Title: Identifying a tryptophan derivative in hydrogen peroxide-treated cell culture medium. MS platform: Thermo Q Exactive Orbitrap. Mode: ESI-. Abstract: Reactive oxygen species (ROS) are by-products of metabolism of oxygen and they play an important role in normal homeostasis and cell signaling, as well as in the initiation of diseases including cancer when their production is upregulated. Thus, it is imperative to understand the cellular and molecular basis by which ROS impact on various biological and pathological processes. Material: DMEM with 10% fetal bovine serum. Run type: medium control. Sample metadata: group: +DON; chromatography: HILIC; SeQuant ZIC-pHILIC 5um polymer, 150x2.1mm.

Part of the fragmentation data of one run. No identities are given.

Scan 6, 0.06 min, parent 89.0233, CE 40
89.0232	999
59.0126	887

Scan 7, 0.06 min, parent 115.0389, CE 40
71.0489	999
115.0388	579
97.0278	184

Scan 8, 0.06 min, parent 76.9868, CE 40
59.9840	999
69.0123	115
73.6959	113
66.8876	110

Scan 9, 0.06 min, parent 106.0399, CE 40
106.0397	999
65.0136	221
64.0183	205
62.6785	202
51.2908	165

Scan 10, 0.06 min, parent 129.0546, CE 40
59.0128	999
57.0333	805
129.0543	783
122.1441	342
97.1248	327

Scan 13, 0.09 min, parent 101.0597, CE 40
101.0597	999
68.6709	345
55.7826	312
59.1362	312
78.2940	283
77.4230	268

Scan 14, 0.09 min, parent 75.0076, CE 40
75.0077	999
69.0660	274
69.2539	265
50.4569	232

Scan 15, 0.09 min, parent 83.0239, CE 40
83.0241	999
68.0443	231
50.6009	220
76.8073	214
51.9532	176

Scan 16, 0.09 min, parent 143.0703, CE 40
115.4467	999
78.2955	960
112.0179	906
62.1746	835
56.0702	780

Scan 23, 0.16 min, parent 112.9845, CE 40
68.9945	999
84.6178	137

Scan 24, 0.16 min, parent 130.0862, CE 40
130.0864	999
79.3764	123
76.4253	96
88.0800	94

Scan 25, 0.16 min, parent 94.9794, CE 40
76.9688	999
94.9795	560
56.7087	45

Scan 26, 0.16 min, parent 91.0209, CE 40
74.9896	999
59.0126	219
59.9662	172
91.0212	135
75.9614	92
58.0049	79

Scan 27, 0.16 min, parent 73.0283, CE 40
54.3659	999
73.0285	933
62.6777	829
54.2212	730

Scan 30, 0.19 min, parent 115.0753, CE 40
71.0489	999
115.0756	439
74.7250	212
50.5830	211
69.1767	198
104.2959	197
94.7784	189

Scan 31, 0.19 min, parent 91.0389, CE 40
74.9896	999
59.0128	299
59.9663	258
75.9610	140
56.9382	66

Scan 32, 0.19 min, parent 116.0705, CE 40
116.0702	999
62.6776	849
101.4380	534
60.3363	519
96.8992	516
51.6037	497

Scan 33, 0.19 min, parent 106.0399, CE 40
65.0134	999
62.6785	140
78.2931	139
51.4199	124
60.6929	121
56.4369	114

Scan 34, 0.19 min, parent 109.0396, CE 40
67.0290	999
109.0396	474
82.0285	283
68.0131	255
103.0955	237

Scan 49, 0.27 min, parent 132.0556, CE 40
91.0290	999
132.0552	919
67.0290	574
105.0450	387
94.9641	337
53.9242	328

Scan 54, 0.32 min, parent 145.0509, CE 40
118.0402	999
133.8823	541
100.5626	462
50.4422	395

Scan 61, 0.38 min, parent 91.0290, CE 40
74.9896	999
59.9661	215
91.0288	132
50.0023	91
75.9611	77

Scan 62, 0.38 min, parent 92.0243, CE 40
65.0133	999
92.0242	225
72.3990	222
51.2920	219
81.4378	208
56.4488	200
56.5834	178

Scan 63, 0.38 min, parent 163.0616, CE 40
121.0507	999
163.0609	630
66.9048	492
112.9607	471

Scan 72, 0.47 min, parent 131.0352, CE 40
131.0347	999
89.0136	539
65.0133	337
67.9677	163
127.1317	161

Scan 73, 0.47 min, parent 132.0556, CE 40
100.5650	999
59.1287	961
62.6743	946
55.2727	924
51.5584	909
88.9472	852

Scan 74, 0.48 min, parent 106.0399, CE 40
65.0133	999
66.0087	120
55.4000	33
63.5607	32
93.5686	30
95.3824	28
65.6611	27
64.0054	26
60.3605	25
80.6956	24
83.2148	24
58.8515	24

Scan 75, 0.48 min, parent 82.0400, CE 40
82.0401	999
62.6775	974
70.5480	778
57.4306	763
58.8418	758
64.2624	727
56.8547	688
55.6729	622

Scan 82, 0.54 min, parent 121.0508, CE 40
121.0511	999
56.7981	789
106.8028	716
52.5677	707

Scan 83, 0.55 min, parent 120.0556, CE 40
120.0558	999
